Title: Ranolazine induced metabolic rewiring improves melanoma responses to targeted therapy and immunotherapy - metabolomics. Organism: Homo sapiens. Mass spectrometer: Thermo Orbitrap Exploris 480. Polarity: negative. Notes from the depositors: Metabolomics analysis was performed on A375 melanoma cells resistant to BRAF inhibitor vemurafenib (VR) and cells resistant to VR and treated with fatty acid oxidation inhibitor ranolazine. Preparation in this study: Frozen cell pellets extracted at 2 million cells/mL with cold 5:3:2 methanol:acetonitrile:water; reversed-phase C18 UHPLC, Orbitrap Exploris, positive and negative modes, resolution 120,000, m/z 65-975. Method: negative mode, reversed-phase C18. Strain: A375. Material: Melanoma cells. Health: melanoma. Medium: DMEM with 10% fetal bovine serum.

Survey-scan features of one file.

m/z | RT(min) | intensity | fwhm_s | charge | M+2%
528.967 | 0.66 | 4.5e5 | 4 | - | -
418.950 | 0.66 | 4.2e5 | 1 | - | -
542.962 | 0.66 | 4.0e5 | 3 | - | -
378.956 | 0.66 | 3.6e5 | 3 | - | -
119.035 | 0.66 | 3.5e5 | 2 | - | -
74.025 | 0.66 | 3.4e5 | 49 | - | -
402.938 | 0.66 | 3.4e5 | 2 | - | -
678.975 | 0.66 | 3.3e5 | 2 | - | -
624.965 | 0.66 | 3.3e5 | 4 | - | -
610.949 | 0.66 | 3.1e5 | 4 | - | -
336.930 | 0.66 | 2.9e5 | 3 | - | -
668.947 | 0.66 | 2.9e5 | 2 | - | -
446.943 | 0.66 | 2.7e5 | 4 | - | -
364.940 | 0.66 | 2.7e5 | 2 | - | -
582.957 | 0.66 | 2.6e5 | 1 | - | -
600.921 | 0.66 | 2.3e5 | 1 | - | -
720.922 | 0.66 | 2.2e5 | 2 | - | -
722.918 | 0.66 | 1.7e5 | 1 | - | -
758.899 | 0.66 | 1.7e5 | 2 | - | -
530.944 | 0.66 | 1.4e5 | 3 | - | -
101.024 | 0.67 | 5.4e5 | 7 | - | -
154.062 | 0.67 | 4.5e5 | 2 | - | -
514.951 | 0.67 | 4.3e5 | 4 | - | -
161.046 | 0.67 | 4.2e5 | 4 | - | -
225.062 | 0.67 | 2.7e5 | 2 | - | -
68.014 | 0.67 | 2.7e5 | 2 | - | -
748.953 | 0.67 | 2.6e5 | 2 | - | -
143.035 | 0.67 | 2.5e5 | 2 | - | -
131.035 | 0.67 | 2.2e5 | 3 | - | -
816.940 | 0.67 | 2.0e5 | 2 | - | -
690.911 | 0.67 | 1.7e5 | 1 | - | -
462.956 | 0.67 | 1.6e5 | 4 | - | -
544.959 | 0.67 | 1.4e5 | 3 | - | -
99.020 | 0.67 | 1.1e5 | 6 | - | -
662.963 | 0.68 | 5.1e5 | 3 | - | -
346.056 | 0.68 | 3.8e5 | 1 | - | -
528.947 | 0.68 | 3.7e5 | 3 | - | -
484.941 | 0.68 | 2.2e5 | 3 | - | -
236.065 | 0.68 | 1.9e5 | 4 | - | -
143.071 | 0.68 | 2.4e5 | 4 | - | -
149.046 | 0.68 | 1.7e5 | 3 | - | -
458.100 | 0.69 | 6.7e5 | 1 | - | -
257.103 | 0.69 | 6.3e5 | 1 | - | -
526.087 | 0.69 | 5.6e5 | 1 | - | -
229.108 | 0.69 | 5.1e5 | 1 | - | -
273.134 | 0.69 | 4.9e5 | 1 | - | -
111.020 | 0.69 | 4.8e5 | 1 | - | -
259.119 | 0.69 | 4.3e5 | 1 | - | -
230.047 | 0.69 | 4.2e5 | 1 | - | -
129.056 | 0.69 | 4.1e5 | 2 | - | -
596.972 | 0.69 | 3.9e5 | 3 | - | -
608.090 | 0.69 | 3.2e5 | 1 | - | -
622.106 | 0.69 | 2.7e5 | 1 | - | -
199.098 | 0.69 | 2.4e5 | 2 | - | -
416.053 | 0.69 | 1.4e5 | 1 | - | -
582.939 | 0.69 | 1.4e5 | 4 | - | -
73.030 | 0.69 | 1.4e5 | 5 | - | -
262.976 | 0.69 | 6.4e5 | 7 | - | -
239.077 | 0.69 | 5.2e5 | 4 | - | -
266.090 | 0.69 | 4.4e5 | 1 | - | -
772.997 | 0.69 | 3.5e5 | 5 | - | -
233.087 | 0.69 | 3.4e5 | 1 | - | -
744.966 | 0.69 | 2.9e5 | 2 | - | -
171.103 | 0.69 | 2.4e5 | 32 | - | -
692.953 | 0.69 | 2.2e5 | 4 | - | -
524.960 | 0.69 | 1.6e5 | 4 | - | -
856.958 | 0.69 | 1.2e5 | 2 | - | -
702.982 | 0.70 | 4.0e5 | 3 | - | -
758.982 | 0.70 | 3.9e5 | 4 | - | -
596.955 | 0.70 | 3.7e5 | 3 | - | -
553.994 | 0.70 | 3.0e5 | 4 | - | -
692.991 | 0.70 | 2.9e5 | 3 | - | -
124.002 | 0.70 | 2.4e5 | 7 | - | -
922.987 | 0.70 | 2.4e5 | 2 | - | -
706.968 | 0.70 | 2.3e5 | 2 | - | -
494.970 | 0.70 | 2.3e5 | 4 | - | -
691.997 | 0.70 | 2.2e5 | 4 | - | -
606.963 | 0.70 | 2.2e5 | 4 | - | -
768.927 | 0.70 | 2.0e5 | 4 | - | -
850.930 | 0.70 | 1.8e5 | 3 | - | -
87.045 | 0.70 | 1.6e5 | 5 | - | -
596.934 | 0.70 | 1.6e5 | 4 | - | -
442.956 | 0.70 | 1.5e5 | 2 | - | -
374.006 | 0.70 | 1.5e5 | 5 | - | -
826.968 | 0.70 | 1.5e5 | 3 | - | -
620.978 | 0.70 | 6.1e5 | 3 | - | -
456.972 | 0.70 | 5.5e5 | 5 | - | -
879.044 | 0.70 | 5.0e5 | 3 | - | -
130.944 | 0.70 | 3.6e5 | 4 | - | -
127.997 | 0.70 | 2.8e5 | 9 | - | -
840.984 | 0.70 | 2.7e5 | 5 | - | -
68.780 | 0.70 | 2.4e5 | 4 | - | -
782.943 | 0.70 | 2.2e5 | 4 | - | -
404.004 | 0.70 | 2.2e5 | 6 | - | -
784.983 | 0.70 | 1.9e5 | 3 | - | -
650.968 | 0.70 | 1.9e5 | 6 | - | -
692.973 | 0.70 | 1.8e5 | 5 | - | -
77.892 | 0.70 | 1.5e5 | 4 | - | -
812.006 | 0.70 | 1.5e5 | 2 | - | -
788.971 | 0.70 | 1.4e5 | 3 | - | -
554.989 | 0.70 | 1.4e5 | 2 | - | -
672.992 | 0.70 | 6.8e5 | 3 | - | -
769.011 | 0.70 | 6.3e5 | 3 | 1 | -
306.981 | 0.70 | 5.2e5 | 8 | - | -
610.970 | 0.70 | 3.8e5 | 4 | - | -
374.969 | 0.70 | 3.6e5 | 5 | - | -
851.014 | 0.70 | 3.2e5 | 3 | - | -
142.975 | 0.70 | 2.9e5 | 10 | - | -
115.040 | 0.70 | 2.7e5 | 10 | - | -
796.958 | 0.70 | 2.7e5 | 5 | - | -
412.967 | 0.70 | 2.6e5 | 5 | - | -
947.031 | 0.70 | 2.5e5 | 2 | - | -
658.975 | 0.70 | 2.3e5 | 4 | - | -
864.946 | 0.70 | 2.0e5 | 5 | - | -
576.973 | 0.70 | 2.0e5 | 4 | - | -
824.027 | 0.70 | 1.9e5 | 1 | - | -
225.024 | 0.70 | 1.7e5 | 8 | - | -
755.999 | 0.70 | 1.7e5 | 3 | - | -
292.966 | 0.70 | 1.6e5 | 5 | - | -
770.966 | 0.70 | 1.4e5 | 3 | - | -
113.981 | 0.70 | 1.3e5 | 5 | - | -
443.002 | 0.70 | 1.2e5 | 4 | - | -
67.223 | 0.70 | 1.0e5 | 2 | - | -
538.975 | 0.71 | 6.3e5 | 4 | 1 | -
865.029 | 0.71 | 5.4e5 | 3 | 1 | -
799.000 | 0.71 | 3.9e5 | 3 | - | -
854.999 | 0.71 | 3.2e5 | 3 | - | -
70.338 | 0.71 | 2.7e5 | 4 | - | -
145.963 | 0.71 | 2.6e5 | 44 | - | -
277.995 | 0.71 | 2.6e5 | 6 | - | -
171.048 | 0.71 | 2.4e5 | 2 | - | -
761.013 | 0.71 | 2.3e5 | 4 | - | -
961.048 | 0.71 | 2.1e5 | 3 | - | -
688.965 | 0.71 | 1.9e5 | 3 | - | -
946.949 | 0.71 | 1.8e5 | 5 | - | -
823.987 | 0.71 | 1.7e5 | 2 | - | -
678.957 | 0.71 | 1.6e5 | 4 | - | -
860.960 | 0.71 | 1.5e5 | 2 | - | -
79.449 | 0.71 | 1.5e5 | 2 | - | -
866.987 | 0.71 | 1.5e5 | 2 | - | -
718.955 | 0.71 | 8.9e4 | 1 | - | -
881.002 | 0.71 | 2.7e5 | 2 | - | -
754.995 | 0.71 | 2.1e5 | 3 | - | -
754.005 | 0.71 | 1.7e5 | 4 | - | -
807.991 | 0.71 | 1.6e5 | 5 | - | -
299.099 | 0.71 | 1.5e5 | 2 | - | -
719.971 | 0.71 | 1.4e5 | 3 | - | -
731.033 | 0.71 | 1.3e5 | 4 | - | -
203.087 | 0.71 | 9.1e4 | 3 | - | -
442.001 | 0.72 | 5.1e5 | 4 | - | -
100.934 | 0.72 | 4.7e5 | 3 | - | -
874.975 | 0.72 | 3.6e5 | 5 | - | -
164.072 | 0.72 | 3.2e5 | 2 | - | -
673.995 | 0.72 | 1.8e5 | 2 | - | -
877.010 | 0.72 | 1.7e5 | 2 | - | -
568.965 | 0.72 | 1.5e5 | 5 | - | -
858.021 | 0.72 | 1.4e5 | 2 | - | -
789.992 | 0.72 | 1.3e5 | 3 | - | -
816.976 | 0.72 | 1.1e5 | 2 | - | -
903.006 | 0.72 | 5.1e5 | 5 | - | -
813.015 | 0.72 | 3.3e5 | 2 | - | -
970.993 | 0.72 | 3.1e5 | 4 | - | -
712.962 | 0.72 | 2.6e5 | 3 | - | -
740.958 | 0.72 | 2.6e5 | 6 | - | -
878.961 | 0.72 | 2.1e5 | 4 | - | -
582.980 | 0.72 | 1.7e5 | 2 | - | -
802.014 | 0.72 | 1.6e5 | 2 | - | -
637.967 | 0.72 | 1.6e5 | 2 | - | -
158.127 | 0.72 | 1.0e5 | 4 | - | -
201.071 | 0.72 | 9.3e4 | 5 | - | -
143.021 | 0.73 | 6.5e5 | 8 | - | -
821.003 | 0.73 | 5.9e5 | 5 | - | -
457.018 | 0.73 | 3.1e5 | 4 | - | -
836.976 | 0.73 | 2.0e5 | 5 | - | -
246.075 | 0.73 | 1.8e5 | 4 | - | -
664.983 | 0.73 | 1.7e5 | 6 | - | -
238.994 | 0.73 | 1.5e5 | 3 | - | -
881.983 | 0.73 | 1.3e5 | 3 | - | -
360.999 | 0.73 | 1.3e5 | 2 | - | -
880.048 | 0.73 | 1.2e5 | 2 | - | -
792.972 | 0.73 | 3.4e5 | 7 | - | -
956.978 | 0.73 | 2.6e5 | 4 | - | -
740.003 | 0.73 | 2.3e5 | 6 | - | -
732.971 | 0.73 | 2.1e5 | 5 | - | -
404.998 | 0.73 | 1.6e5 | 4 | - | -
847.988 | 0.73 | 1.4e5 | 2 | - | -
671.961 | 0.73 | 1.3e5 | 2 | - | -
855.977 | 0.73 | 1.3e5 | 3 | - | -
828.997 | 0.73 | 1.2e5 | 2 | - | -
322.001 | 0.73 | 1.2e5 | 2 | - | -
510.980 | 0.74 | 2.2e5 | 6 | - | -
696.953 | 0.74 | 1.9e5 | 5 | - | -
536.933 | 0.74 | 1.7e5 | 5 | - | -
726.943 | 0.74 | 1.6e5 | 5 | - | -
814.974 | 0.74 | 1.6e5 | 2 | - | -
614.950 | 0.74 | 1.6e5 | 7 | - | -
165.028 | 0.74 | 1.3e5 | 6 | - | -
741.983 | 0.74 | 9.0e4 | 2 | - | -
630.959 | 0.74 | 2.1e5 | 6 | - | -
778.956 | 0.74 | 2.0e5 | 1 | - | -
